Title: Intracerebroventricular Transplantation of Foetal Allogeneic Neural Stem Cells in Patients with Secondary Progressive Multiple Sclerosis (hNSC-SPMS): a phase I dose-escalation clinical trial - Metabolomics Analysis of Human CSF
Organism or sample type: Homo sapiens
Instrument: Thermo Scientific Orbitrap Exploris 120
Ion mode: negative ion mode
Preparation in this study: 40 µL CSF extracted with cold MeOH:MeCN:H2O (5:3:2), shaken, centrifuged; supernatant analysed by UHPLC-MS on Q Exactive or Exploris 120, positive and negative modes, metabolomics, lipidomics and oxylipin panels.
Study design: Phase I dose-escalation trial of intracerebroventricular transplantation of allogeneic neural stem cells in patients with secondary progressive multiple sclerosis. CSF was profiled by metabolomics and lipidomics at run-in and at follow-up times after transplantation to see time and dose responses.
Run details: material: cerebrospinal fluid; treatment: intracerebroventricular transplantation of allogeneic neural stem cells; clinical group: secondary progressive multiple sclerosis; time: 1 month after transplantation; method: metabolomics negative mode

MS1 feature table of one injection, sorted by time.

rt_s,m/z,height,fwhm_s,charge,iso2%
41,473.0739,3.7e5,1,-,-
41,649.0092,3.3e5,2,-,-
41,139.0005,2.8e5,4,-,-
41,425.0651,2.3e5,1,-,-
41,331.0501,1.9e5,2,-,-
41,546.9625,6.8e5,8,-,-
41,249.0469,3.5e5,2,-,-
41,806.9873,3.3e5,2,-,-
41,317.0231,3.3e5,1,-,-
42,297.1191,1.1e6,1,-,-
42,201.0350,6.3e5,1,-,-
42,628.9657,3.8e5,4,-,-
42,184.0591,1.4e6,1,-,-
42,199.0588,1.3e6,1,-,-
42,165.0769,1.2e6,1,-,-
42,111.0088,1.1e6,2,-,-
42,85.0295,9.8e5,3,-,-
42,296.1351,9.2e5,1,-,-
42,197.0431,8.4e5,1,-,-
42,233.0303,8.2e5,1,-,-
42,219.0146,6.4e5,1,-,-
42,255.0123,6.1e5,1,-,-
42,245.0779,5.6e5,1,-,-
42,157.0871,4.4e5,1,-,-
42,73.0295,4.2e5,2,-,-
42,183.0275,3.1e5,2,-,-
42,245.0642,2.9e5,1,-,-
42,171.1027,2.1e5,1,-,-
42,245.0020,1.4e5,2,-,-
42,656.9968,1.4e6,8,1,-
42,142.9986,9.9e5,1,-,-
42,480.9905,5.2e5,4,-,-
42,83.0139,4.1e5,2,-,-
42,353.0725,3.8e5,1,-,-
42,130.9443,3.3e5,2,-,-
42,654.9614,2.3e5,2,-,-
42,549.0145,1.8e5,4,-,-
42,822.9825,1.6e5,2,-,-
43,495.0061,1.4e6,8,1,-
43,385.0081,1.4e6,4,-,-
43,164.0717,9.8e5,2,-,-
43,642.9810,8.6e5,8,1,-
43,464.9591,6.5e5,8,-,-
43,778.9922,4.7e5,7,-,-
43,586.9554,3.5e5,4,-,-
43,386.9429,2.7e5,4,-,-
43,912.9515,2.5e5,4,-,-
43,668.9579,2.4e5,7,-,-
43,225.0244,1.7e5,2,-,-
43,600.9708,1.2e6,7,1,-
43,316.9843,9.1e5,7,-,-
43,398.9874,7.3e5,7,-,-
43,370.9924,6.6e5,4,-,-
43,264.0158,5.7e5,6,-,-
43,182.0128,5.0e5,8,-,-
43,234.9812,3.9e5,5,-,-
43,572.9586,3.3e5,7,-,-
43,764.9765,3.0e5,7,-,-
43,124.0016,2.4e5,8,-,-
43,244.9631,2.1e5,5,-,-
43,698.9470,1.9e5,3,-,-
43,570.9237,1.8e5,3,-,-
43,567.9853,1.7e5,3,-,-
43,860.9949,1.5e5,2,-,-
43,303.0051,1.5e6,4,-,-
43,288.9894,5.9e5,4,-,-
43,360.9895,5.7e5,8,-,-
43,382.9560,5.7e5,7,-,-
43,467.0113,5.1e5,4,-,-
43,422.9486,3.6e5,2,-,-
43,152.9782,3.3e5,6,-,-
43,531.9569,3.2e5,3,-,-
43,452.9956,3.1e5,3,-,-
43,719.9248,2.7e5,6,-,-
43,658.9758,2.1e5,6,-,-
43,590.9404,2.1e5,3,-,-
43,546.9792,1.9e5,2,-,-
43,740.9789,1.8e5,5,-,-
43,754.9949,1.8e5,3,-,-
43,764.9406,1.7e5,2,-,-
43,755.9532,1.7e5,1,-,-
43,576.9731,1.7e5,5,-,-
43,356.9767,1.5e5,3,-,-
43,696.9529,1.4e5,2,-,-
43,518.9674,1.3e6,7,1,-
43,75.0088,9.6e5,5,-,-
43,666.9423,8.6e5,6,-,-
43,802.9535,7.1e5,6,-,-
43,143.0212,6.8e5,8,-,-
43,884.9564,5.5e5,6,-,-
43,682.9741,5.4e5,8,-,-
43,706.9349,4.6e5,7,-,-
43,870.9414,4.2e5,2,-,-
43,490.9724,3.3e5,4,-,-
43,936.9125,3.2e5,6,-,-
43,300.9530,3.2e5,9,-,-
43,596.9368,2.8e5,4,-,-
43,926.9670,2.7e5,7,-,-
43,553.9884,2.3e5,1,-,-
43,966.9590,2.3e5,5,-,-
43,304.9399,1.9e5,3,-,-
43,578.9285,1.4e5,1,-,-
44,436.9643,1.3e6,8,-,-
44,591.0249,7.6e5,8,-,-
44,599.9619,7.1e5,6,-,-
44,868.9251,6.4e5,6,-,-
44,591.9471,6.3e5,6,-,-
44,624.9318,6.2e5,7,-,-
44,346.9738,2.8e5,7,-,-
44,246.0748,2.8e5,2,-,-
44,840.8921,2.7e5,4,-,-
44,408.9694,2.5e5,4,-,-
44,709.8924,2.3e5,6,-,-
44,525.0165,2.2e5,4,-,-
44,952.9426,2.1e5,3,-,-
44,674.9568,2.1e5,3,-,-
44,612.4448,2.0e5,4,-,-
44,688.9734,1.8e5,1,-,-
44,654.9786,1.7e5,3,-,-
44,91.0221,1.0e6,5,-,-
44,354.9611,9.7e5,8,-,-
44,442.9927,6.0e5,7,-,-
44,493.9939,5.4e5,8,-,-
44,538.9648,4.7e5,6,-,-
44,690.9035,4.5e5,7,-,-
44,533.9863,3.7e5,8,-,-
44,730.8959,3.5e5,3,1,-
44,278.9865,3.1e5,6,-,-
44,572.9753,2.7e5,6,-,-
44,326.9663,2.6e5,4,-,-
44,476.9573,2.6e5,6,-,-
44,652.9269,2.5e5,7,-,-
44,697.9930,2.4e5,6,-,-
44,884.8987,2.1e5,5,-,-
44,739.9212,2.1e5,2,-,-
44,585.9369,2.1e5,3,-,-
44,672.9915,2.1e5,4,-,-
44,660.4542,1.7e5,1,-,-
44,705.4213,1.7e5,3,-,-
44,600.9128,1.6e5,2,-,-
44,727.4341,1.6e5,2,-,-
44,685.9309,5.4e5,6,-,-
44,428.9769,4.1e5,7,-,-
44,908.9179,4.1e5,6,-,-
44,542.9288,4.1e5,5,-,-
44,633.9558,3.6e5,4,-,-
44,221.0019,3.2e5,5,-,-
44,565.9398,2.6e5,4,-,-
44,818.9270,2.1e5,6,-,-
44,553.9598,1.5e5,2,-,-
44,384.9719,1.4e5,4,-,-
44,577.9492,8.6e5,5,1,-
44,662.9084,6.3e5,6,-,-
44,611.9432,6.3e5,6,-,-
44,550.9457,5.9e5,7,-,-
44,630.9318,4.3e5,6,-,-
44,529.9403,3.5e5,6,-,-
44,645.9366,3.2e5,5,-,-
44,615.9082,3.1e5,5,-,-
44,878.8705,2.5e5,4,-,-
44,618.9222,2.3e5,6,-,-
44,842.8883,2.1e5,4,-,-
44,760.8852,1.9e5,6,-,-
44,750.8937,1.8e5,2,-,-
44,287.9772,1.5e5,2,-,-
45,182.9887,9.1e5,10,-,-
45,556.9442,8.5e5,7,-,-
45,610.9353,6.6e5,6,-,-
45,772.9063,5.5e5,6,-,-
45,830.9484,4.0e5,7,-,-
45,746.9284,3.8e5,5,-,-
45,576.9519,3.4e5,7,-,-
45,683.9135,3.4e5,5,-,-
45,581.9146,2.9e5,6,-,-
45,820.9166,2.9e5,6,-,-
45,637.9214,2.6e5,6,-,-
45,607.9495,2.6e5,6,-,-
45,712.9633,2.2e5,7,-,-
45,340.9455,2.1e5,2,-,-
45,691.9032,2.1e5,1,-,-
45,855.9122,2.0e5,3,-,-
45,869.9301,1.8e5,2,-,-
45,220.9446,1.8e5,3,-,-
45,751.9004,1.7e5,2,-,-
45,720.9502,8.5e5,6,-,-
45,558.9611,7.5e5,6,-,-
45,744.9116,6.4e5,6,-,-
45,504.9710,4.7e5,5,-,-
45,738.9130,4.2e5,6,-,-
45,654.9210,3.1e5,6,-,-
45,541.9204,2.9e5,4,-,-
45,640.9357,2.9e5,4,-,-
45,619.9296,2.8e5,6,-,-
45,757.9009,2.7e5,5,-,-
45,696.9322,2.7e5,6,-,-
45,770.8895,2.6e5,5,-,-
45,716.8994,2.6e5,4,-,-
45,534.9413,2.6e5,7,-,-
45,686.8694,2.3e5,6,-,-
45,777.8977,2.3e5,2,-,-
